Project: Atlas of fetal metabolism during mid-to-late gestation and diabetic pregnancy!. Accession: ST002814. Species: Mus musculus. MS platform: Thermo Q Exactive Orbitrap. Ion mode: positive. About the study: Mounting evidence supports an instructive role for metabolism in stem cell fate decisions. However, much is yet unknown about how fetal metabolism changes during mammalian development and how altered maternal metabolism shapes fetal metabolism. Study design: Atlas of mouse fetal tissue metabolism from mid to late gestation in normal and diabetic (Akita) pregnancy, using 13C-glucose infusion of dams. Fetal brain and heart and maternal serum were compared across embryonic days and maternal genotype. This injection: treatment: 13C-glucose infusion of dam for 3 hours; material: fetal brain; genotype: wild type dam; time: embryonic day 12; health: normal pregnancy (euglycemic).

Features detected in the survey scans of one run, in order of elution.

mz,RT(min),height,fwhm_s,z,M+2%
182.117,22.99,1.5e4,30,-,-
234.184,22.99,1.4e4,20,-,-
156.138,22.99,1.3e4,33,-,-
327.076,22.99,1.2e4,13,-,-
222.184,22.99,1.1e4,13,-,-
421.171,22.99,1.1e4,30,-,-
170.153,22.99,1.0e4,23,-,-
135.116,22.99,9.9e3,20,-,-
263.210,22.99,9.9e3,13,-,-
188.164,22.99,9.5e3,27,-,-
191.179,22.99,9.0e3,17,-,-
169.133,23.05,7.7e4,30,-,-
190.956,23.05,4.6e4,20,-,-
188.957,23.05,4.3e4,23,-,-
181.133,23.05,4.3e4,20,-,-
151.086,23.05,3.8e4,23,-,-
180.101,23.05,2.9e4,27,-,-
236.200,23.05,2.9e4,17,-,-
219.046,23.05,2.1e4,23,-,-
250.987,23.05,2.1e4,13,-,-
433.354,23.05,1.8e4,17,-,-
230.116,23.05,1.7e4,23,-,-
226.121,23.05,1.7e4,17,-,-
223.179,23.05,1.6e4,13,-,-
162.091,23.05,1.5e4,23,-,-
154.122,23.05,1.4e4,27,-,-
166.122,23.05,1.1e4,20,-,-
313.981,23.05,1.0e4,41,-,-
168.137,23.05,1.0e4,107,-,-
220.132,23.10,1.1e5,20,1,-
202.122,23.10,1.1e5,16,-,-
181.169,23.10,2.0e4,13,-,-
195.185,23.10,1.9e4,16,-,-
245.200,23.10,1.3e4,13,-,-
179.117,23.10,1.0e4,24,-,-
313.319,23.10,9.6e3,20,-,-
158.096,23.16,3.3e4,20,-,-
226.158,23.16,2.1e4,17,-,-
147.076,23.16,1.0e4,118,-,-
139.122,23.16,9.3e3,13,-,-
250.190,23.16,8.7e3,28,-,-
246.241,23.21,2.2e5,17,1,-
218.210,23.21,7.5e4,21,1,-
122.060,23.21,5.5e4,27,-,-
144.080,23.21,2.4e4,21,-,-
195.112,23.21,1.3e4,27,-,-
219.148,23.21,9.6e3,64,-,-
614.568,23.21,7.8e3,39,-,-
184.169,23.27,1.9e4,34,-,-
138.066,23.27,1.7e4,55,-,-
212.080,23.27,1.1e4,54,-,-
198.054,23.27,8.8e3,18,-,-
308.089,23.27,7.2e3,97,-,-
234.090,23.27,6.4e3,40,-,-
194.128,23.27,4.9e3,69,-,-
147.055,23.33,6.8e3,25,-,-
142.026,23.33,4.4e3,47,-,-
642.599,23.39,5.0e3,29,-,-
224.907,23.39,4.3e3,54,-,-
164.970,23.45,9.5e3,111,-,-
132.076,23.45,7.3e3,86,-,-
188.091,23.45,4.0e3,36,-,-
258.278,23.45,4.0e3,29,-,-
196.012,23.51,1.3e4,161,-,-
181.996,23.51,8.8e3,129,-,-
298.345,23.51,7.0e3,44,-,-
188.947,23.51,4.9e3,87,-,-
324.142,23.51,3.7e3,29,-,-
186.952,23.57,1.3e4,164,-,-
270.314,23.57,7.9e3,51,-,-
151.032,23.57,7.1e3,18,-,-
171.172,23.57,5.7e3,40,-,-
113.059,23.57,3.6e3,32,-,-
178.985,23.63,4.5e4,140,-,-
170.996,23.63,5.2e3,91,-,-
300.927,23.63,4.5e3,69,-,-
202.963,23.75,8.0e3,154,-,-
216.978,23.75,7.1e3,130,-,-
212.024,23.75,6.0e3,119,-,-
171.106,23.75,4.4e3,43,-,-
188.164,23.75,4.0e3,36,-,-
245.209,23.75,3.9e3,26,-,-
242.283,23.81,2.3e4,54,1,-
154.989,23.81,1.5e4,26,-,-
169.001,23.81,1.2e4,118,-,-
212.118,23.81,8.0e3,44,-,-
371.027,23.81,7.3e3,245,-,-
267.170,23.81,3.3e3,18,-,-
200.967,23.87,2.1e4,157,-,-
214.252,23.87,2.0e4,62,-,-
212.072,23.87,1.4e4,22,-,-
217.081,23.87,4.9e3,123,-,-
366.072,23.87,4.3e3,51,-,-
322.034,23.87,3.8e3,51,-,-
232.189,23.87,3.8e3,32,-,-
130.065,23.87,3.7e3,40,-,-
241.178,23.93,4.9e3,51,-,-
195.137,23.93,3.9e3,44,-,-
183.992,23.93,3.7e3,40,-,-
216.941,23.93,3.7e3,22,-,-
214.982,24.00,1.5e4,175,-,-
210.027,24.00,1.1e4,154,-,-
209.012,24.00,4.8e3,101,-,-
183.017,24.00,4.1e3,62,-,-
249.184,24.00,3.5e3,22,-,-
193.001,24.06,9.3e4,144,1,40
180.981,24.06,1.7e4,143,-,-
207.017,24.06,1.3e4,140,-,-
198.007,24.06,5.7e3,98,-,-
295.971,24.06,5.4e3,123,-,-
196.994,24.06,5.2e3,80,-,-
361.210,24.06,3.8e3,58,-,-
170.081,24.06,3.2e3,25,-,-
244.262,24.12,4.6e3,29,-,-
181.014,24.24,4.2e3,62,-,-
177.148,24.24,3.8e3,29,-,-
302.137,24.30,3.8e3,22,-,-
194.153,24.42,1.3e4,51,-,-
230.129,24.42,6.5e3,36,-,-
319.164,24.42,4.2e3,65,-,-
137.024,24.48,4.6e3,76,-,-
309.179,24.48,4.3e3,54,-,-
122.096,24.48,4.0e3,36,-,-
267.170,24.48,3.7e3,29,-,-
251.053,24.48,3.6e3,29,-,-
185.127,24.48,3.6e3,36,-,-
138.091,24.54,4.2e3,57,-,-
161.116,24.60,4.5e3,43,-,-
323.168,24.60,4.3e3,69,-,-
81.017,24.60,3.5e3,22,-,-
135.080,24.72,4.6e3,126,-,-
206.088,24.78,4.3e3,46,-,-
159.064,24.78,3.9e3,32,-,-
229.179,24.78,3.6e3,29,-,-
241.143,24.84,4.2e3,122,-,-
212.070,24.90,1.0e4,79,-,-
171.119,24.90,8.0e3,65,-,-
324.142,24.90,5.1e3,69,-,-
155.069,24.90,4.2e3,51,-,-
167.081,24.90,4.0e3,47,-,-
91.054,24.96,6.7e3,47,-,-
209.059,24.96,5.7e3,47,-,-
226.121,25.02,5.1e3,32,-,-
201.147,25.02,4.6e3,100,-,-
344.032,25.02,4.2e3,14,-,-
251.199,25.02,4.2e3,36,-,-
346.029,25.02,3.7e3,22,-,-
258.278,25.08,6.1e3,57,-,-
211.096,25.08,4.7e3,119,-,-
405.220,25.14,5.5e3,179,-,-
366.208,25.14,5.3e3,224,-,-
264.252,25.14,4.2e3,28,-,-
194.128,25.14,3.9e3,22,-,-
171.104,25.20,6.1e3,76,-,-
269.209,25.20,5.0e3,115,-,-
468.386,25.20,4.3e3,101,-,-
195.137,25.26,4.6e3,82,-,-
361.173,25.26,4.1e3,43,-,-
233.173,25.26,4.1e3,32,-,-
157.133,25.26,4.1e3,36,-,-
212.104,25.32,2.3e4,126,-,-
230.247,25.38,6.4e4,43,1,-
212.163,25.38,3.8e3,32,-,-
212.062,25.44,2.9e4,21,-,-
171.105,25.49,6.7e3,93,-,-
208.162,25.49,4.9e3,36,-,-
177.148,25.49,4.2e3,25,-,-
409.242,25.55,7.1e3,214,-,-
341.216,25.55,6.1e3,120,-,-
113.059,25.55,4.5e3,49,-,-
179.106,25.55,4.3e3,81,-,-
137.024,25.62,4.6e3,28,-,-
319.164,25.62,4.2e3,36,-,-
304.298,25.67,1.5e4,53,-,-
179.117,25.67,4.6e3,61,-,-
89.071,25.73,4.3e3,36,-,-
212.175,25.79,2.1e4,29,-,-
171.172,25.79,8.9e3,36,-,-
229.126,25.79,4.7e3,222,-,-
294.131,25.79,4.2e3,14,-,-
170.081,25.79,4.2e3,49,-,-
323.168,25.85,4.5e3,50,-,-
202.215,25.91,2.3e4,46,-,-
230.129,25.91,5.2e3,36,-,-
199.132,25.91,4.9e3,228,-,-
410.182,25.97,4.7e3,91,-,-
173.128,25.97,3.9e3,14,-,-
212.104,26.03,2.6e4,49,-,-
184.965,26.03,3.8e3,53,-,-
214.252,26.09,5.1e3,169,-,-
306.298,26.09,4.6e3,49,-,-
190.143,26.09,4.6e3,84,-,-
299.158,26.09,4.3e3,70,-,-
185.127,26.09,4.2e3,56,-,-
199.096,26.09,4.1e3,77,-,-
213.094,26.14,1.9e4,21,-,-
171.104,26.14,7.3e3,59,-,-
157.133,26.14,4.5e3,34,-,-
222.168,26.14,4.0e3,39,-,-
212.090,26.20,6.4e4,21,-,-
212.177,26.20,2.6e4,69,-,-
212.014,26.20,1.6e4,31,-,-
490.977,26.20,5.9e3,45,-,-
153.050,26.20,5.1e3,31,-,-
224.090,26.20,4.8e3,224,-,-
421.198,26.20,4.2e3,24,-,-
171.123,26.20,3.8e3,42,-,-
171.120,26.25,9.6e3,92,-,-
228.267,26.25,8.5e3,124,-,-
195.137,26.25,4.9e3,24,-,-
232.189,26.25,4.6e3,98,-,-
141.065,26.25,4.5e3,45,-,-
422.182,26.25,4.4e3,113,-,-
143.070,26.25,3.9e3,35,-,-
138.091,26.31,4.6e3,24,-,-
104.082,26.31,4.1e3,38,-,-
212.130,26.37,3.2e4,38,-,-
264.251,26.37,5.1e3,55,-,-
380.335,26.37,4.8e3,41,-,-
193.158,26.37,4.6e3,52,-,-
91.054,26.43,7.8e3,63,-,-
269.209,26.43,4.6e3,77,-,-
346.030,26.43,3.8e3,24,-,-
171.172,26.49,7.1e3,38,-,-
211.066,26.49,4.4e3,55,-,-
135.080,26.54,5.1e3,111,-,-
230.116,26.54,4.8e3,90,-,-
155.069,26.54,4.3e3,24,-,-
212.103,26.60,2.7e4,70,-,-
213.195,26.60,5.4e3,38,-,-
174.184,26.60,5.0e3,35,-,-
206.088,26.60,4.7e3,38,-,-
245.209,26.60,4.3e3,70,-,-
200.171,26.60,4.0e3,17,-,-
166.143,26.66,5.5e3,39,-,-
268.102,26.66,4.4e3,104,-,-
130.065,26.66,4.2e3,56,-,-
200.236,26.72,8.0e3,116,-,-
241.178,26.72,4.1e3,35,-,-
158.190,26.78,4.2e4,63,1,-
214.216,26.78,8.0e3,45,-,-
184.965,26.78,5.5e3,63,-,-
241.215,26.78,5.4e3,235,-,-
209.059,26.78,5.0e3,70,-,-
211.096,26.78,4.9e3,94,-,-
139.075,26.78,4.2e3,28,-,-
186.221,26.84,4.0e4,187,1,-
212.129,26.84,3.3e4,21,-,-
171.105,26.84,6.7e3,101,-,-
201.147,26.84,4.9e3,69,-,-
243.194,26.84,4.9e3,227,-,-
224.127,26.84,4.4e3,59,-,-
212.052,26.89,8.7e3,94,-,-
299.158,26.95,4.9e3,35,-,-
205.117,26.95,4.3e3,35,-,-
212.127,27.01,3.8e4,165,-,-
155.069,27.01,4.3e3,38,-,-
421.198,27.01,4.2e3,45,-,-
267.170,27.01,4.1e3,18,-,-
399.210,27.07,5.2e3,238,-,-
138.091,27.07,4.5e3,31,-,-
104.082,27.07,4.1e3,18,-,-
171.120,27.13,8.3e3,73,-,-
180.112,27.13,4.5e3,42,-,-
89.071,27.13,4.5e3,49,-,-
113.059,27.13,4.1e3,14,-,-
309.179,27.19,4.2e3,45,-,-
252.205,27.19,4.0e3,28,-,-
173.128,27.24,4.6e3,63,-,-
184.096,27.30,3.9e3,45,-,-
143.070,27.30,3.7e3,24,-,-
212.118,27.36,7.9e3,52,-,-
388.340,27.36,5.5e3,87,-,-
236.080,27.42,4.0e3,31,-,-
224.090,27.47,4.6e3,24,-,-
110.060,27.47,3.9e3,14,-,-
78.956,27.53,4.3e3,28,-,-
283.101,27.53,4.0e3,21,-,-
228.005,27.65,4.8e3,70,-,-
212.090,27.70,7.5e4,25,-,-
